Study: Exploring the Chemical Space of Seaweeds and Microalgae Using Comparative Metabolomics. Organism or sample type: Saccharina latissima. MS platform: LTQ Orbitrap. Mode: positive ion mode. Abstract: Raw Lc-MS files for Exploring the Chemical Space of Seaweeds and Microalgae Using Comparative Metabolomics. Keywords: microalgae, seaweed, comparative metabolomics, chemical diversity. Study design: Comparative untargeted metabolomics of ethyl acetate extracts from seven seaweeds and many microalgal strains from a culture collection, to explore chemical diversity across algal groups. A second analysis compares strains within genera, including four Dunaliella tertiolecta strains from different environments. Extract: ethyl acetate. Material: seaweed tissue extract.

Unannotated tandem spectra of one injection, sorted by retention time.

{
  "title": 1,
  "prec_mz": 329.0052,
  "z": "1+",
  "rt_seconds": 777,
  "mass": [252.9966,250.9996,174.9919,176.9890,98.9841,252.0030,195.1371,255.9871,256.1303,89.1268,311.1631,250.1656,292.9381],
  "i": [1000,532,353,141,120,99,28,27,26,22,21,21,21]
}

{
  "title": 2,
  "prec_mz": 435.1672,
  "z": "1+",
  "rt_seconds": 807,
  "mass": [390.1087,267.0584,391.1122,294.1056,308.0307,290.0742],
  "i": [1000,269,139,127,122,39]
}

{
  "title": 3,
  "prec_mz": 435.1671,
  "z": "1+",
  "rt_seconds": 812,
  "mass": [390.1086,267.0583,391.1119,308.0305,294.1054,290.0744],
  "i": [1000,270,147,125,114,45]
}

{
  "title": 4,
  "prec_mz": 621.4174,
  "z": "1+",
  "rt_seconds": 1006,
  "mass": [621.4176,391.2843,563.3754,251.7888,447.2919,614.3356,255.9755,418.9852,256.0893,292.7568,256.0164,558.7717,292.8258,189.2254,179.0453,336.0652,391.2085,546.0966,312.8031,302.7168,449.8998,292.9796,410.8630,406.8121,190.1764],
  "i": [1000,212,110,56,54,46,44,43,42,41,41,37,37,37,36,36,36,35,34,32,30,29,29,28,28]
}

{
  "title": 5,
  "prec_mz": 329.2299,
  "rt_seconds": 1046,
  "mass": [252.9966,250.9997,174.9919,176.9889,252.0030,98.9841,275.2002,198.9478,89.1267,251.7914,292.9248,256.0821,195.1222,292.8783,109.8725,321.0358,292.8334,295.6803,171.8839,169.1349],
  "i": [1000,502,318,142,104,102,32,30,29,28,28,26,23,23,23,22,21,21,21,20]
}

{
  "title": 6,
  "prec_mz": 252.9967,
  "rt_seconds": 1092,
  "mass": [98.9841,174.9920,176.9889,175.9952,198.9366,89.1271,200.7753,181.1518,249.8995,206.8008,149.8353,80.0794,98.0835,250.8566,231.8455,80.9484,143.9697,146.9729,104.0333,64.9383,96.9516,163.1053,73.9664,134.9140],
  "i": [1000,701,669,69,38,36,32,31,29,29,28,28,26,26,26,25,25,25,24,24,23,23,22,22]
}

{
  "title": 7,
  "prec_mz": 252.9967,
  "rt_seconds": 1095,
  "mass": [98.9841,174.9919,176.9889,175.9952,89.1271,143.9749,137.0388,149.1368,95.0036,149.8269,181.8110,93.8934,158.9383,63.9543],
  "i": [1000,604,542,49,32,29,27,26,24,23,23,22,21,20]
}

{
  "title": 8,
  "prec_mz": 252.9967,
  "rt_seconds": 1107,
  "mass": [98.9841,174.9919,176.9889,236.7484,89.1267,152.8673,176.0229,198.9234,146.9655,204.9762,87.0149,117.9455,102.9579,105.9053,117.9486,145.1859],
  "i": [1000,729,667,63,54,48,46,43,43,42,42,42,41,41,41,39]
}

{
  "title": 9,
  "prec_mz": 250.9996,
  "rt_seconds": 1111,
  "mass": [174.9919,98.9841,124.0267,150.8170,237.2291,70.9071,207.8985,122.9386,243.2319,248.9562,131.8918,167.8529,153.0219,161.9079,83.0149,84.9780],
  "i": [1000,623,33,33,28,27,27,27,26,26,26,25,25,24,24,23]
}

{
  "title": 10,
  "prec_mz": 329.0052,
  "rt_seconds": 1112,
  "mass": [252.9965,250.9996,174.9919,176.9890,98.9841,252.0034,273.1843,311.1580,310.1642,274.1874,292.1992],
  "i": [1000,570,342,132,126,100,95,94,84,68,27]
}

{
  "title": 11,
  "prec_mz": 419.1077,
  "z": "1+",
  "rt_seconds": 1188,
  "mass": [273.1845,401.0965,291.1948,255.1741,233.1533,391.2834,237.1637,197.1322,274.1922,215.1430,383.0858,365.2312,255.9625,328.8637,292.9043,401.2498,255.9093,309.2353,161.1451,195.9547,233.9974,169.7950],
  "i": [1000,615,346,234,154,134,88,85,70,68,67,54,42,41,35,33,31,29,29,28,26,23]
}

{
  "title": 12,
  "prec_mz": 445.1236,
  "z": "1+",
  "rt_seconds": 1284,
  "mass": [299.1999,427.1118,317.2108,300.2078,281.1893,263.1788,391.2836,259.1688,409.1018,171.1163,256.0310,256.0573,198.9297,253.1950,292.8593,385.7498,418.9771],
  "i": [1000,464,259,249,201,123,92,73,52,29,28,26,24,24,23,21,20]
}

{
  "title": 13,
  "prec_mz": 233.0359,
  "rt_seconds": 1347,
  "mass": [233.0359,215.0255,143.9876,63.9995,54.9995,62.9433,184.9839,139.9722,198.9303,140.0177,128.0135,228.9100,89.9646],
  "i": [1000,136,40,38,35,35,35,35,34,34,34,31,29]
}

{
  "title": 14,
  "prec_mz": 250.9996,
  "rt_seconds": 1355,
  "mass": [174.9919,98.9841,205.1226,227.7760,105.0897,95.0492,144.0337,97.8525,99.8725,124.8622,61.8922,75.0573,76.9169,73.1021,62.0892],
  "i": [1000,695,56,53,51,51,51,50,50,50,49,47,47,47,46]
}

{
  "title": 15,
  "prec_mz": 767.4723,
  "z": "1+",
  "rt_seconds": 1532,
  "mass": [605.4183,606.4213,749.4598,391.2827,587.4066,731.4496,644.5941,256.0320,513.3687,292.9825],
  "i": [1000,179,76,72,61,44,34,30,29,20]
}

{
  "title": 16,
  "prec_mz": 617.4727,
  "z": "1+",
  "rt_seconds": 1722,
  "mass": [389.2653,363.2495,390.2687,367.2838,364.2531,341.2688,368.2852,251.7866,470.3903,538.1640,584.2044,449.1667,440.8630,255.9823,293.1659,465.4130,256.1715,308.3593,259.0576,445.2567,246.3007,189.7863,256.1634],
  "i": [1000,585,189,106,82,77,45,33,30,29,29,28,27,27,26,26,26,25,25,24,23,22,21]
}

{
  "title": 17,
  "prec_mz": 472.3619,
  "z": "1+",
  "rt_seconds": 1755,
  "mass": [454.3514,455.3546,236.1488,293.0690,292.9860,276.8789,409.3097,251.7831,255.9292,256.0749,161.1608,256.1869,328.8693,188.1424,466.0949,255.9408,185.9408,350.0582,138.0774,222.9295,222.9372,256.1425,256.1486],
  "i": [1000,218,99,54,51,48,47,46,46,46,45,44,43,42,39,38,38,37,36,34,33,33,33]
}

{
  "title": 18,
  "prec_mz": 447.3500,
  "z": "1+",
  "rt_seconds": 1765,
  "mass": [429.3391,428.3361,236.1489,430.3419,237.1523],
  "i": [1000,615,103,83,37]
}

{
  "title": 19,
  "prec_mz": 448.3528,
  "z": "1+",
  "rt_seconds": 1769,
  "mass": [430.3422,429.3395,431.3458,256.0239,256.1006,442.4003,323.2108,198.9618,304.3434,248.0762,344.4178,208.7771,187.2379,145.1025,290.1900,251.7385],
  "i": [1000,936,118,72,63,62,59,55,55,51,49,49,48,47,47,46]
}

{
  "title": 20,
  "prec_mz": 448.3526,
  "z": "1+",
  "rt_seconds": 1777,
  "mass": [430.3422,429.3394,431.3464,328.8647,292.9019,251.7886,256.1158,256.1302,256.1051,374.7157,292.8166,321.1292,418.9403,198.9392,413.1177,206.0454,185.0081,226.8904,122.1328,201.0897,208.0960,414.1058,128.9608,131.1544],
  "i": [1000,864,97,88,88,78,72,64,63,58,58,57,55,54,54,52,52,52,51,50,46,45,44,43]
}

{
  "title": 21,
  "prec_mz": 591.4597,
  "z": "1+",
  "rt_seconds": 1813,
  "mass": [363.2510,341.2692,364.2548],
  "i": [1000,127,111]
}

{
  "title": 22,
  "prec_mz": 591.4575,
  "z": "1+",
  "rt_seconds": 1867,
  "mass": [363.2497,341.2677,364.2531,447.6644,228.8931,292.9027,255.8901,529.5001,289.9856,253.0519,293.0319],
  "i": [1000,163,143,31,26,22,21,20,20,20,20]
}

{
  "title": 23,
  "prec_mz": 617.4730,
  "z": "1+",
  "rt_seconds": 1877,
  "mass": [389.2654,363.2495,390.2679,367.2816,364.2535,256.1038,341.2687,251.8033,418.9742,256.1237,256.1490,292.6957,447.6535,292.9978,256.1596,368.2896,173.8322,526.6029,292.9280,341.9933,475.4055,521.7692,552.6124,401.2729,256.1836,435.2297,194.9388,298.9190,441.2909,554.5603,295.9857,300.3526,277.6989,510.6509],
  "i": [1000,562,200,127,77,65,57,54,49,49,46,44,44,41,41,39,38,37,36,35,35,35,35,35,34,34,33,33,32,32,31,31,31,29]
}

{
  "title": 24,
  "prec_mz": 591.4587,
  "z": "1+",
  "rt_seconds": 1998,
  "mass": [363.2504,341.2685,364.2538],
  "i": [1000,139,109]
}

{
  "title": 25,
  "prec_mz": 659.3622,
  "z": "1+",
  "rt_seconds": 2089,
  "mass": [497.3095,498.3137,405.1374,347.0955,644.6113,652.9913,256.1539,256.0928,585.4001,373.7151,293.0004,292.8301,472.9929,292.7476,210.7615,256.0672,644.2416,636.0829,292.7273,618.3530,618.4122,292.7676,184.9024,440.0175,519.0237,196.1995,219.1404,323.0453,210.2261],
  "i": [1000,219,135,104,67,34,31,31,31,30,29,29,28,28,28,28,27,27,27,27,26,26,26,26,26,26,24,24,23]
}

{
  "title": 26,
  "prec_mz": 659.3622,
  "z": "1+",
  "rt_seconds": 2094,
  "mass": [497.3098,405.1372,498.3137,347.0953,198.9516,328.8770,256.0763,644.5995,473.0009,602.1414,292.8525,433.8578,250.1819,332.8475,463.7220,270.2067,256.1072,291.1276,491.9693,292.8237,229.2545],
  "i": [1000,182,174,64,47,40,40,36,34,31,30,28,27,27,27,26,25,25,24,24,21]
}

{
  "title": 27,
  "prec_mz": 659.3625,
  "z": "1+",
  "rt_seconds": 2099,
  "mass": [497.3100,498.3134,405.1381,347.0967,644.6036,328.8780,251.7988,524.2997,527.5640,373.7291,527.8096,256.0323,418.9875,523.8676,255.9704,616.6230,220.1397,518.0570],
  "i": [1000,213,132,67,53,32,29,25,25,24,23,22,21,21,21,20,20,20]
}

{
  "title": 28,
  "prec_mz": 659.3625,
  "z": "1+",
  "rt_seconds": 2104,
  "mass": [497.3099,498.3130,405.1376,347.0971,644.5973,378.2610,292.7887,644.6756,652.9899,212.1909,256.2813,256.2578,265.8101],
  "i": [1000,222,141,78,44,25,24,24,23,22,22,21,20]
}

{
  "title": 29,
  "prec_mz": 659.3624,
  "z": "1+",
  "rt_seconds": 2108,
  "mass": [497.3097,498.3133,405.1378,347.0960,447.6555,644.6165,251.8042,256.0706,280.0932,597.6049,403.1003,314.3821,403.1254,179.1892,357.2786,302.7112,241.9389,455.9602,292.7827,229.0314,271.3224,379.3520,270.0025],
  "i": [1000,193,136,94,40,40,29,26,25,25,23,23,23,23,22,22,21,21,21,21,21,21,20]
}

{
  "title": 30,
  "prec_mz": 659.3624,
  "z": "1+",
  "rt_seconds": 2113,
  "mass": [497.3096,498.3134,405.1376,347.0956,644.6191,447.6542,256.0879,363.0893,292.8867,328.8877,256.1107,389.8321,183.9008,631.6429],
  "i": [1000,181,131,80,39,36,25,24,23,23,21,21,20,20]
}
